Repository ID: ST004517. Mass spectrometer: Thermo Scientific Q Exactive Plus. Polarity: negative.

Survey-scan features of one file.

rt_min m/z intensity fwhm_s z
13.96 505.2241 2.1e5 5 1
13.96 433.2958 3.9e5 3 1
13.98 474.2859 6.9e5 3 1
13.98 457.2571 4.6e5 3 1
13.98 481.2807 2.7e5 2 1
13.98 496.2679 2.6e5 3 1
13.98 425.2462 8.9e4 2 1
13.98 525.2445 8.5e4 2 -
13.99 479.3376 2.8e5 3 1
13.99 269.2123 8.3e4 3 -
14.01 437.2545 3.5e5 3 1
14.01 535.4006 9.2e4 16 1
14.03 407.2917 5.9e5 3 1
14.03 480.3097 4.7e5 4 1
14.03 358.2520 2.5e5 3 1
14.03 385.2708 1.2e5 3 -
14.04 309.1742 6.6e5 7 1
14.04 287.9714 1.6e5 14 -
14.04 523.3640 1.1e5 5 1
14.05 392.2476 2.3e5 11 1
14.07 607.3853 3.3e5 3 1
14.07 365.2308 9.8e4 3 -
14.07 343.2488 7.8e4 3 -
14.09 393.2282 3.7e5 3 1
14.09 372.2753 9.8e4 4 1
14.09 295.2278 9.9e4 3 -
14.10 339.2152 1.7e5 2 -
14.12 151.9965 2.6e5 58 1
14.12 326.9823 1.2e5 24 -
14.12 355.9585 8.3e4 13 -
14.12 401.2696 7.8e4 3 1
14.13 326.2337 2.9e5 3 1
14.13 568.3619 2.7e5 5 1
14.13 173.9785 1.5e5 61 -
14.13 479.2835 8.3e4 13 -
14.14 84.9907 7.0e5 116 -
14.14 152.9781 1.8e5 25 -
14.14 401.0764 1.5e5 5 1
14.14 298.0057 1.4e5 24 -
14.14 258.9949 1.0e5 61 -
14.16 349.2020 5.8e5 3 1
14.16 220.1469 4.1e5 3 1
14.16 375.2752 8.0e4 3 1
14.17 607.3867 1.2e5 3 1
14.17 447.0638 1.0e5 3 -
14.18 378.2260 4.8e5 2 1
14.18 356.2441 3.3e5 2 1
14.18 543.4629 2.1e5 2 -
14.18 407.2024 1.7e5 3 1
14.18 317.2332 1.6e5 3 -
14.18 371.1530 1.1e5 2 -
14.18 739.4482 1.0e5 2 1
14.18 446.2135 8.9e4 2 1
14.18 419.3013 8.8e4 3 1
14.18 356.2053 8.7e4 2 -
14.19 683.4581 9.4e4 2 1
14.20 373.1631 6.6e5 3 1
14.20 507.3690 4.4e5 3 1
14.20 461.3634 2.5e5 3 1
14.20 412.1741 2.4e5 3 1
14.20 639.4321 1.9e5 3 1
14.20 351.1813 1.3e5 3 -
14.20 441.1505 8.9e4 3 1
14.22 595.4061 2.3e5 3 1
14.22 551.3798 1.8e5 3 1
14.23 477.3432 1.2e5 2 1
14.25 483.2728 2.1e5 9 1
14.25 523.3638 1.4e5 4 1
14.26 488.3016 6.6e5 2 1
14.26 621.4003 4.0e5 3 1
14.26 471.2725 3.4e5 2 1
14.26 510.2833 1.9e5 2 1
14.26 439.2619 8.6e4 2 -
14.27 493.3532 2.3e5 3 1
14.27 443.3012 2.3e5 3 1
14.27 447.3477 8.6e4 3 1
14.28 464.3144 6.2e5 5 1
14.28 521.3327 1.9e5 3 1
14.28 560.3436 9.8e4 2 1
14.28 539.3225 8.5e4 2 -
14.28 392.2476 7.8e4 8 1
14.29 524.2993 2.5e5 5 1
14.29 251.9481 1.8e5 9 -
14.29 356.1867 1.6e5 3 1
14.29 479.3377 1.3e5 3 1
14.29 433.3321 1.2e5 3 1
14.29 518.3481 7.7e4 2 -
14.30 519.2398 1.4e5 6 1
14.32 495.2959 9.3e4 3 1
14.33 606.2412 1.1e5 3 1
14.34 587.2874 1.1e5 4 -
14.35 389.3060 1.3e5 2 1
14.35 389.2464 8.1e4 2 1
14.36 377.1425 7.2e5 2 1
14.36 101.9337 4.4e5 4 -
14.36 491.2778 2.4e5 4 1
14.36 297.2435 2.3e5 5 1
14.36 277.2172 2.1e5 3 1
14.36 114.9340 2.0e5 4 -
14.36 396.1164 1.8e5 2 -
14.36 377.2728 1.8e5 84 1
14.36 745.5023 1.4e5 103 1
14.36 187.9419 1.2e5 3 -
14.36 118.9268 1.2e5 4 -
14.36 509.3849 1.1e5 4 1
14.37 334.2518 2.2e5 2 -
14.37 344.2805 1.9e5 3 1
14.38 270.9427 2.0e5 114 -
14.38 611.2844 1.7e5 4 -
14.38 451.2698 1.2e5 3 1
14.39 589.3028 1.0e6 4 1
14.39 101.9808 3.2e5 16 -
14.40 351.2027 6.6e5 2 1
14.40 305.1972 1.1e5 2 -
14.40 537.4161 9.3e4 5 1
14.40 390.2137 8.0e4 2 1
14.41 106.0410 8.0e5 3 -
14.41 547.3486 3.0e5 3 1
14.42 298.0056 1.3e5 11 1
14.42 586.3595 1.3e5 3 1
14.42 401.2331 1.2e5 2 1
14.42 355.2276 9.8e4 3 1
14.43 271.2278 7.6e5 3 1
14.46 353.2309 4.7e5 4 1
14.46 370.2598 3.0e5 4 1
14.46 392.2418 2.1e5 4 1
14.46 407.2439 1.1e5 3 1
14.47 331.2491 9.3e4 4 1
14.48 696.3010 1.6e5 5 1
14.49 674.3191 2.3e5 5 1
14.50 611.2846 2.2e5 5 1
14.51 106.0410 8.1e5 1 -
14.51 327.2328 2.5e5 2 1
14.51 621.5208 1.1e5 14 1
14.51 512.3226 8.7e4 2 1
14.52 487.1130 1.7e5 3 1
14.52 526.1239 7.8e4 3 1
14.52 582.5101 1.9e5 19 1
14.54 327.2904 8.3e4 2 1
14.55 353.2308 1.7e5 3 1
14.55 370.2598 9.2e4 3 -
14.55 392.2419 8.1e4 3 1
14.56 370.2962 4.1e5 3 1
14.56 587.2872 7.7e4 6 -
14.57 353.2003 3.1e5 6 1
14.57 1071.6304 7.9e4 3 1
14.58 106.0410 7.5e5 2 -
14.58 593.3692 1.2e5 3 1
14.59 417.3009 3.6e5 3 1
14.59 212.9372 1.0e5 7 -
14.59 549.2867 3.3e5 10 1
14.59 89.0244 2.3e5 25 -
14.59 566.3155 2.2e5 10 -
14.59 483.2725 1.7e5 8 1
14.59 163.1126 1.6e5 3 1
14.59 963.6432 8.3e4 7 1
14.60 588.2975 2.4e5 12 -
14.60 512.3226 1.2e5 6 1
14.60 497.2182 8.1e4 2 1
14.61 473.3120 2.4e5 6 1
14.61 251.9480 2.3e5 14 -
14.63 101.9337 2.7e5 5 -
14.63 202.9083 1.7e5 13 -
14.65 101.9337 2.6e5 1 -
14.65 83.0251 1.2e5 1 -
14.65 145.0514 9.6e4 1 -
14.65 415.3219 7.8e4 3 1
14.69 116.9209 3.5e5 6 -
14.70 639.4949 3.3e5 11 1
14.71 106.0409 5.5e5 2 -
14.73 585.3430 2.5e5 3 1
14.74 692.4009 1.4e5 3 1
14.74 714.3834 8.2e4 2 1
14.75 675.3721 1.3e5 4 1
14.76 169.0254 8.1e5 7 1
14.76 116.9208 7.1e5 10 -
14.76 196.0364 2.3e5 4 1
14.77 341.1424 5.0e5 3 1
14.77 635.5001 2.1e5 8 1
14.77 360.1164 1.7e5 3 -
14.78 471.3324 7.8e5 3 1
14.78 134.8946 2.2e5 12 -
14.78 613.4792 1.5e5 5 1
14.78 586.4606 1.3e5 5 1
14.78 145.0515 1.1e5 3 -
14.78 132.8678 9.6e4 10 -
14.79 101.9337 6.8e5 7 1
14.79 99.9258 5.8e5 15 1
14.79 379.1580 5.6e5 3 1
14.79 231.9316 5.0e5 5 -
14.79 596.4893 3.7e5 4 1
14.79 98.9391 2.9e5 10 -
14.79 102.9319 1.8e5 7 -
14.79 398.1318 1.5e5 3 1
14.79 187.9418 1.1e5 5 -
14.81 116.9209 6.5e5 3 -
14.81 145.9236 4.2e5 10 -
14.85 431.3164 2.4e5 3 1
14.85 473.3119 9.6e4 4 1
14.85 512.3228 9.0e4 4 1
14.86 325.1842 7.0e5 20 1
14.86 397.2263 1.9e5 4 1
14.86 586.5051 1.3e5 8 1
14.86 362.2370 7.8e4 5 1
14.86 429.1949 7.8e4 2 1
14.87 341.1424 1.3e5 3 1
14.87 475.3426 8.7e4 3 1
14.88 606.2409 5.1e5 3 1
14.88 625.5157 1.8e5 6 1
14.88 503.2138 1.1e5 4 1
14.88 145.0514 9.5e4 2 -
14.89 196.0364 2.8e5 4 1
14.90 375.1847 2.3e5 6 -
14.92 106.0410 1.0e6 1 1
14.92 383.3529 1.4e5 11 1
14.93 299.2592 2.1e5 3 1
14.93 83.0251 1.1e5 2 -
14.93 107.0363 1.1e5 2 -
14.93 145.0518 1.0e5 2 -
14.94 202.9084 8.2e4 20 -
14.95 251.9481 1.1e5 20 -
14.95 421.1903 9.8e4 6 1
14.96 106.0410 9.1e5 1 -
14.99 116.9209 4.4e5 3 -
14.99 124.0015 7.1e5 26 -
14.99 101.9808 3.9e5 27 -
14.99 101.9337 3.1e5 14 -
15.00 106.0410 5.9e5 2 -
15.00 653.3011 1.1e5 6 1
15.04 549.3644 1.9e5 3 1
15.04 588.3753 1.1e5 3 1
15.04 635.5003 8.4e4 9 1
15.05 89.0244 1.6e5 8 -
15.06 106.0410 7.6e5 4 1
15.06 596.4894 9.5e4 8 1
15.08 298.0057 1.7e5 20 -
15.08 139.9445 1.5e5 37 -
15.13 168.9867 1.2e5 26 -
15.18 106.0411 6.5e5 1 -
15.18 299.2592 1.6e5 3 1
15.18 481.1572 1.9e5 3 1
15.21 372.3120 9.0e4 3 1
15.21 116.9209 4.6e5 5 -
15.22 106.0410 7.1e5 3 -
15.22 625.5158 9.8e4 3 -
15.23 134.8947 2.4e5 8 -
15.23 146.9659 1.5e5 18 -
15.23 603.4952 1.3e5 2 1
15.24 116.9208 8.7e5 4 1
15.24 113.9262 3.7e5 5 -
15.24 132.9234 1.2e5 5 -
15.24 374.1319 9.8e4 3 1
15.25 101.9337 8.6e5 4 1
15.25 355.1581 7.2e5 3 1
15.25 231.9316 5.9e5 3 -
15.25 99.9258 5.8e5 5 1
15.25 145.9236 5.5e5 3 1
15.25 98.9391 3.9e5 3 -
15.25 586.5050 3.8e5 3 1
15.25 142.9289 2.2e5 5 -
15.25 117.9286 2.1e5 3 1
15.25 102.9319 1.9e5 4 -
15.25 265.1479 1.2e5 3 1
15.25 187.9418 1.2e5 3 -
15.25 128.0353 9.1e4 3 -
15.25 114.9340 9.0e4 3 -
15.26 481.1569 2.2e5 3 1
15.26 616.5155 1.8e5 3 1
15.26 339.1998 9.5e4 4 1
15.28 183.9343 7.1e5 15 -
15.28 625.5158 9.2e4 3 1
15.28 184.9344 7.8e4 15 -
15.29 101.9808 2.5e5 4 -
15.30 124.0015 4.6e5 4 1
15.30 191.0075 2.2e5 4 1
15.32 481.1570 1.2e5 3 1
15.35 231.9316 3.0e5 4 -
15.36 381.1737 3.8e5 3 1
15.36 107.0362 1.7e5 3 -
15.36 653.3010 1.5e5 4 1
15.36 467.2777 1.1e5 4 1
15.36 131.0363 1.1e5 4 -
15.36 83.0251 9.9e4 2 -
15.36 90.0097 9.1e4 3 -
15.36 527.3353 8.5e4 3 1
15.37 544.3642 1.2e5 3 1
15.40 101.9808 1.7e5 5 -
15.42 116.9284 5.6e5 6 -
15.42 101.9337 3.7e5 5 -
15.43 106.0410 7.8e5 2 -
15.45 483.3150 8.9e4 11 1
15.46 337.2055 1.0e5 8 -
15.46 191.0075 1.7e5 27 -
15.52 124.0015 3.5e5 27 -
15.52 196.0364 2.0e5 6 1
15.53 116.9285 2.7e5 7 -
15.53 89.0244 9.6e4 17 -
15.59 497.2943 1.4e5 7 1
15.62 131.0364 1.1e5 2 -
15.62 90.0097 9.5e4 4 -
15.62 107.0363 8.9e4 2 -
15.62 98.9391 1.1e5 7 -
15.63 101.9337 2.6e5 17 -
15.63 653.5108 1.8e5 7 1
15.64 457.2261 7.1e5 2 1
15.64 113.9262 1.9e5 9 -
15.67 90.0097 1.1e5 2 -
15.67 131.0364 8.9e4 2 -
15.67 145.0520 8.5e4 3 -
15.76 169.0255 4.0e5 6 -
15.77 339.1999 8.4e4 33 -
15.78 113.9262 1.2e5 5 -
15.80 131.0363 8.7e4 4 -
15.80 145.0519 7.9e4 3 -
15.80 107.0363 7.7e4 5 -
15.81 113.9261 1.2e5 3 -
15.83 577.3744 4.6e5 3 1
15.83 662.3909 1.3e5 3 1
15.83 90.0097 1.1e5 2 -
15.85 639.5317 1.3e5 8 1
15.85 600.5210 8.5e4 8 -
15.86 106.0411 3.1e5 3 1
15.88 169.0255 3.8e5 4 -
15.88 116.9208 3.0e5 17 -
15.91 511.3099 1.4e5 14 1
15.93 131.0362 1.3e5 2 -
15.93 145.0519 1.2e5 2 1
15.93 90.0097 1.1e5 2 -
15.93 83.0251 9.2e4 3 -
15.93 107.0362 7.7e4 2 -
15.95 465.3043 7.8e5 39 -
15.97 101.9337 1.8e5 9 -
15.97 251.9481 7.6e4 24 -
15.97 89.0244 8.1e4 4 -
16.02 327.2906 1.5e5 4 1
16.02 84.9907 1.3e5 9 -
16.02 101.9338 1.7e5 2 -
16.02 89.0244 7.6e4 11 -
16.04 131.0364 1.4e5 2 -
16.04 145.0518 1.3e5 2 -
16.04 107.0363 8.4e4 2 -
16.06 169.0255 4.3e5 15 -
16.06 116.9285 4.2e5 9 -
16.07 183.9344 7.9e5 7 -
16.07 184.9345 8.1e4 7 -
16.09 116.9208 7.9e5 6 1
16.09 101.9337 5.8e5 5 1
16.09 116.9284 5.2e5 4 -
16.09 99.9258 4.3e5 10 1
16.09 145.9236 4.2e5 5 1
16.09 383.1895 3.4e5 3 1
16.09 525.3257 2.1e5 3 1
16.09 231.9317 1.8e5 4 -
16.09 142.9290 1.8e5 5 -
16.09 573.4526 8.9e4 4 1
16.09 132.9235 8.6e4 5 -
16.10 113.9262 3.4e5 6 -
16.10 98.9392 2.5e5 5 -
16.10 466.3077 2.4e5 39 1
16.11 106.0410 9.6e5 3 -
16.11 131.0363 8.6e4 2 -
16.11 90.0097 7.7e4 3 -
16.12 676.4065 2.2e5 4 1
16.15 116.9285 2.9e5 22 -
16.15 196.0364 1.9e5 6 1
16.18 116.9208 3.2e5 3 -
16.18 113.9262 1.4e5 4 -
16.18 145.0521 9.0e4 2 -
16.18 131.0364 8.4e4 3 1
16.20 639.5318 1.1e5 6 1
16.20 600.5211 9.2e4 6 1
16.21 169.0255 4.2e5 19 -
16.22 84.9907 1.1e5 5 -
16.23 106.0410 6.3e5 1 -
16.23 113.9262 1.4e5 2 -
16.23 101.9339 1.7e5 3 -
16.26 84.9907 9.8e4 8 -
16.28 90.0097 1.5e5 3 1
16.28 131.0364 1.1e5 4 1
16.29 107.0363 8.3e4 5 -
16.31 113.9262 1.5e5 5 -
16.31 619.4214 1.0e5 5 1
16.34 106.0410 8.6e5 2 -
16.34 583.2562 1.4e5 3 1
16.34 98.9392 8.1e4 5 -
16.37 485.2827 2.9e5 15 1
16.39 605.4061 8.7e4 3 1
16.41 84.9907 1.3e5 3 -
16.41 106.0410 9.5e5 5 -
16.49 98.9391 9.5e4 6 -
16.49 84.9907 1.4e5 6 -
16.50 90.0097 1.2e5 2 -
16.50 131.0363 1.1e5 2 -
16.50 600.5210 1.1e5 8 1
16.50 145.0520 9.3e4 2 -
16.50 130.0411 8.0e4 6 -
16.51 113.9262 1.6e5 5 -
16.52 117.9190 8.5e4 5 -
16.53 639.5317 1.4e5 8 -
16.54 145.0519 1.0e5 2 -
